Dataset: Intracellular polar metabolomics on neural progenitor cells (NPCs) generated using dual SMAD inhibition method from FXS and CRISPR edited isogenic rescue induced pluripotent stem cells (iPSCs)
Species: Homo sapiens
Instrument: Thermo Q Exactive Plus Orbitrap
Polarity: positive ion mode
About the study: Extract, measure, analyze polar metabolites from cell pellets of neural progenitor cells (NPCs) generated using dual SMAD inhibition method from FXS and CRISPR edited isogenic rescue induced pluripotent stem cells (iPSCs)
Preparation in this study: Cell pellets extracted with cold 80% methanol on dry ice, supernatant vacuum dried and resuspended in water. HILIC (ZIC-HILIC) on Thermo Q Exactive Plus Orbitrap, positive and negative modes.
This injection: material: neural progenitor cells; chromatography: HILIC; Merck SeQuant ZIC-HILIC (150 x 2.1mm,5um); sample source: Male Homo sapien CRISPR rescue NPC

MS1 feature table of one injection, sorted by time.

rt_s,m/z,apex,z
634,178.105,6.3e4,-
634,136.097,5.7e4,-
635,993.503,6.1e5,-
635,621.067,4.4e5,-
635,621.819,4.0e5,-
635,194.129,3.1e5,-
635,238.038,2.8e5,-
635,78.881,2.7e5,-
635,78.897,2.5e5,-
635,92.009,1.2e5,-
635,280.186,1.2e5,-
635,831.583,7.7e4,3
635,831.750,7.3e4,3
635,78.849,7.2e4,-
635,220.925,6.6e4,-
635,165.113,6.4e4,-
635,78.945,5.4e4,-
637,621.193,8.2e5,2
637,621.945,1.7e5,-
637,92.028,1.3e5,-
637,78.929,1.1e5,-
637,707.931,6.3e4,-
637,105.099,4.2e4,-
638,993.905,4.1e5,-
638,993.302,4.0e5,1
638,78.865,1.8e5,-
638,993.103,1.7e5,-
638,91.991,9.2e4,-
638,92.065,5.1e4,-
638,222.181,4.3e4,-
639,993.704,5.6e5,-
639,206.152,3.5e5,-
639,92.046,8.9e4,-
639,707.503,8.7e4,-
639,223.165,8.1e4,-
639,280.983,8.0e4,-
639,705.645,6.4e4,-
639,132.149,5.1e4,-
639,278.247,4.7e4,-
641,104.118,4.9e5,-
641,994.105,2.4e5,-
641,248.076,2.1e5,-
641,820.583,8.9e4,-
641,268.116,7.2e4,-
641,294.202,7.2e4,-
641,590.089,6.8e4,-
641,333.168,6.1e4,-
641,151.035,4.7e4,-
641,221.017,4.5e4,-
642,89.108,1.0e5,-
642,91.055,1.0e5,-
642,829.257,8.0e4,-
642,268.186,5.6e4,-
642,106.099,5.0e4,-
644,106.106,2.8e5,-
644,309.165,1.8e5,-
644,277.103,1.5e5,-
644,206.654,1.1e5,-
644,189.179,9.6e4,-
644,699.638,7.6e4,-
644,264.191,7.4e4,-
644,312.212,6.5e4,-
645,307.083,4.8e5,2
645,635.142,2.9e5,1
645,316.190,1.8e5,-
645,209.149,1.2e5,-
645,712.219,9.5e4,-
645,259.092,8.7e4,-
645,198.124,8.5e4,-
645,484.116,6.1e4,-
645,154.097,5.8e4,-
645,208.133,5.1e4,-
645,129.055,4.8e4,-
645,122.086,4.1e4,-
647,204.123,1.6e5,-
647,669.078,9.0e4,-
648,162.112,6.2e5,-
648,250.051,3.2e5,-
648,263.087,2.5e5,-
648,167.093,5.4e4,-
648,231.061,4.9e4,-
649,245.076,1.3e5,-
649,179.154,1.1e5,-
649,271.053,1.0e5,-
649,712.361,9.0e4,-
649,214.099,7.7e4,-
649,712.075,6.7e4,-
649,180.065,4.0e4,-
651,154.072,4.8e4,-
651,87.044,4.4e4,-
651,223.154,4.0e4,-
652,202.997,9.3e4,-
652,618.072,7.1e4,-
652,220.133,5.8e4,-
652,182.165,5.1e4,-
654,91.054,8.2e4,-
654,212.105,6.5e4,-
654,127.050,3.8e4,-
655,212.084,7.9e4,-
655,120.081,5.4e4,-
655,212.212,5.3e4,-
655,544.942,5.1e4,-
655,182.023,5.0e4,-
657,528.925,8.0e4,-
657,179.048,6.5e4,-
657,212.086,5.9e4,-
657,146.117,4.9e4,-
658,523.971,3.2e5,1
658,524.955,2.2e5,-
658,444.031,2.1e5,-
658,277.061,1.0e5,-
658,604.921,9.9e4,-
658,381.079,9.5e4,-
658,530.033,8.7e4,-
658,563.949,8.0e4,-
658,365.105,6.5e4,-
658,213.094,6.3e4,-
658,188.115,6.0e4,-
658,175.086,5.8e4,-
658,561.968,5.8e4,-
658,180.044,5.7e4,-
658,258.110,5.4e4,-
658,156.102,5.1e4,-
658,132.089,4.6e4,-
658,87.056,4.6e4,-
658,375.223,4.1e4,-
660,297.056,3.0e5,1
660,103.087,5.9e4,-
660,313.175,5.1e4,-
660,258.027,4.8e4,-
660,245.059,4.4e4,-
660,168.138,3.9e4,-
661,256.030,3.1e5,-
661,274.040,1.0e5,-
661,136.067,4.9e4,-
661,196.107,3.9e4,-
662,91.054,9.8e4,-
662,165.131,8.0e4,-
662,182.092,6.3e4,-
662,846.940,5.8e4,-
662,309.129,5.6e4,-
662,123.060,4.4e4,-
662,109.029,4.1e4,-
662,208.133,4.0e4,-
664,140.107,4.6e4,-
664,215.094,3.4e4,-
665,322.992,7.5e5,1
665,284.196,1.9e5,-
665,403.999,1.5e5,-
665,264.071,9.2e4,-
665,460.949,5.4e4,-
665,230.102,3.6e4,-
667,213.123,3.0e5,1
667,212.139,2.5e5,-
667,341.003,2.0e5,-
667,298.187,1.0e5,-
667,118.082,8.8e4,-
667,82.066,5.9e4,-
667,210.112,5.7e4,-
667,157.028,4.4e4,-
667,100.040,3.9e4,-
667,135.055,3.7e4,-
668,400.969,2.4e5,-
668,362.985,1.4e5,-
668,606.084,1.0e5,-
668,268.092,6.4e4,-
668,419.976,6.2e4,-
668,704.944,6.2e4,-
668,158.117,5.2e4,-
668,177.095,4.6e4,-
668,150.055,4.2e4,-
668,221.017,4.0e4,-
668,130.123,3.8e4,-
668,196.097,3.5e4,-
670,440.962,9.2e4,-
670,384.966,6.0e4,-
670,169.133,5.2e4,-
670,180.138,4.9e4,-
670,148.087,4.1e4,-
671,382.959,9.7e4,-
671,91.054,8.5e4,-
671,123.060,4.9e4,-
671,175.108,4.7e4,-
672,172.133,4.0e4,-
674,148.116,5.2e4,-
674,150.112,5.2e4,-
674,333.168,4.5e4,-
674,145.049,4.2e4,-
675,118.083,8.6e4,-
675,156.065,3.5e4,-
677,505.960,4.4e5,1
677,136.097,5.4e4,-
677,167.154,4.8e4,-
677,248.077,4.5e4,-
677,383.217,4.5e4,-
677,172.112,4.2e4,-
677,180.065,3.5e4,-
678,306.093,4.8e5,-
678,144.138,4.6e5,-
678,351.150,9.8e4,-
678,546.987,9.8e4,-
678,120.091,7.3e4,-
678,182.165,5.2e4,-
678,122.086,4.3e4,-
678,122.060,4.1e4,-
680,263.087,1.3e5,-
680,233.655,6.3e4,-
680,190.156,5.3e4,-
680,233.149,4.2e4,-
680,118.092,3.9e4,-
681,328.074,8.7e4,-
681,168.113,5.3e4,-
681,148.108,3.9e4,-
681,198.112,3.8e4,-
683,216.087,5.0e4,-
683,147.092,3.8e4,-
683,210.133,3.6e4,-
684,115.087,4.8e5,-
684,186.196,5.5e4,-
684,142.123,4.9e4,-
685,118.091,9.4e4,-
685,91.054,8.8e4,-
685,178.086,4.7e4,-
685,365.206,4.1e4,-
687,116.071,8.1e5,1
687,87.056,5.6e4,-
687,136.067,5.4e4,-
687,156.102,5.0e4,-
687,150.091,4.7e4,-
688,133.097,6.4e5,1
690,150.112,6.4e4,-
690,180.113,5.3e4,-
690,168.138,5.0e4,-
690,381.079,4.8e4,-
690,206.081,4.6e4,-
690,126.066,4.4e4,-
691,156.042,3.1e5,-
691,424.101,3.1e5,1
691,114.078,7.1e4,-
691,185.630,6.7e4,-
691,133.079,4.5e4,-
691,205.097,4.1e4,-
691,163.144,3.5e4,-
693,369.249,7.8e5,1
693,88.073,6.8e4,-
693,129.055,5.3e4,-
694,175.086,4.8e4,-
694,223.107,4.7e4,-
694,203.102,4.0e4,-
696,306.075,1.1e5,-
696,91.054,1.1e5,-
696,105.122,5.4e4,-
696,118.134,5.3e4,-
696,190.097,5.1e4,-
696,298.197,5.0e4,-
696,167.154,4.8e4,-
696,122.086,4.6e4,-
696,135.092,4.6e4,-
696,129.139,4.5e4,-
696,180.065,4.0e4,-
696,292.186,3.8e4,-
696,128.107,3.3e4,-
697,127.087,5.2e5,1
697,185.128,3.4e5,-
697,134.071,4.0e4,-
698,220.925,9.2e4,-
698,184.097,4.6e4,-
698,192.065,4.0e4,-
698,88.095,3.8e4,-
700,130.159,7.3e5,-
700,230.150,1.9e5,-
700,365.105,8.8e4,-
700,222.112,6.6e4,-
700,96.064,5.5e4,-
700,156.065,5.4e4,-
700,252.191,5.3e4,-
700,154.072,5.0e4,-
700,176.139,4.9e4,-
700,388.341,4.9e4,-
700,208.133,4.6e4,-
700,278.247,4.5e4,-
700,188.139,4.4e4,-
700,248.077,3.9e4,-
701,282.202,9.5e4,-
703,357.249,3.1e5,1
703,189.135,1.0e5,-
703,91.054,9.6e4,-
703,142.948,9.0e4,-
703,169.133,5.4e4,-
703,621.191,4.9e4,-
703,177.095,4.8e4,-
703,215.158,4.4e4,-
703,360.150,4.1e4,-
704,179.129,8.4e4,-
704,330.073,6.0e4,-
704,210.133,4.1e4,-
706,156.102,4.6e4,-
706,208.108,4.0e4,-
707,161.128,1.4e5,-
709,122.077,4.4e4,-
709,180.138,3.8e4,-
709,625.005,3.7e4,-
709,232.040,3.6e4,-
710,598.068,4.2e5,1
710,422.035,2.0e5,-
710,603.025,1.5e5,-
710,581.041,1.4e5,-
710,268.118,7.6e4,-
710,626.099,5.7e4,-
710,136.067,5.2e4,-
710,196.097,4.0e4,-
711,97.029,1.3e5,-
711,316.190,1.1e5,-
711,250.038,9.5e4,-
711,213.639,5.3e4,-
713,332.331,9.9e4,-
713,186.112,3.5e4,-
714,545.965,2.4e5,1
714,144.102,1.1e5,-
714,118.083,8.0e4,-
714,220.118,3.8e4,-
714,269.211,3.4e4,-
716,243.157,3.3e5,-
716,563.977,2.8e5,1
716,161.165,7.4e4,-
716,819.345,5.1e4,-
716,212.105,4.7e4,-
716,643.943,4.0e4,-
717,417.376,5.6e4,-
717,245.113,3.8e4,-
719,586.993,1.3e5,-
719,142.123,3.9e4,-
720,91.054,8.8e4,-
720,94.045,7.2e4,-
720,192.098,3.5e4,-
722,192.138,5.9e4,-
722,136.056,4.8e4,-
722,219.106,4.6e4,-
722,180.044,4.0e4,-
723,127.087,4.9e5,-
723,744.769,1.8e5,-
723,744.860,1.2e5,-
723,819.246,1.0e5,-
723,243.659,7.4e4,-
723,365.105,4.8e4,-
723,819.145,3.8e4,-
723,122.086,3.7e4,-
724,744.497,1.0e5,-
724,280.983,8.9e4,-
724,221.017,5.8e4,-
724,212.212,3.8e4,-
726,141.051,3.7e5,-
726,744.679,1.9e5,-
726,744.587,1.3e5,-
726,819.045,1.1e5,-
726,105.099,8.2e4,-
726,122.006,7.8e4,-
726,744.950,7.2e4,-
726,89.073,5.7e4,-
726,197.008,5.3e4,-
726,100.025,4.8e4,-
726,172.112,4.4e4,-
726,110.073,4.2e4,-
726,139.988,4.1e4,-
726,122.077,4.1e4,-
726,115.050,4.0e4,-
726,227.102,3.9e4,-
726,256.983,3.6e4,-
727,150.077,1.8e5,-
727,222.181,6.9e4,-
727,112.040,5.9e4,-
727,152.082,5.7e4,-
727,174.160,4.9e4,-
727,163.144,3.8e4,-
727,200.139,3.7e4,-
729,136.076,7.4e4,-
729,818.845,5.8e4,-
729,151.035,5.3e4,-
729,142.134,4.8e4,-
729,157.028,3.9e4,-
729,215.157,3.9e4,-
730,137.984,4.2e4,-
730,117.066,4.2e4,-
730,237.164,3.9e4,-
730,206.067,3.8e4,-
730,105.066,3.7e4,-
732,126.103,3.7e5,-
732,105.106,8.4e4,-
732,209.092,8.2e4,-
732,325.160,7.1e4,-
732,332.331,7.0e4,-
732,181.031,6.3e4,-
732,136.067,6.2e4,-
732,201.972,6.1e4,-
732,278.995,6.0e4,-
732,160.181,5.7e4,-
732,123.060,5.3e4,-
732,199.132,5.2e4,-
732,158.117,4.8e4,-
732,239.160,4.1e4,-
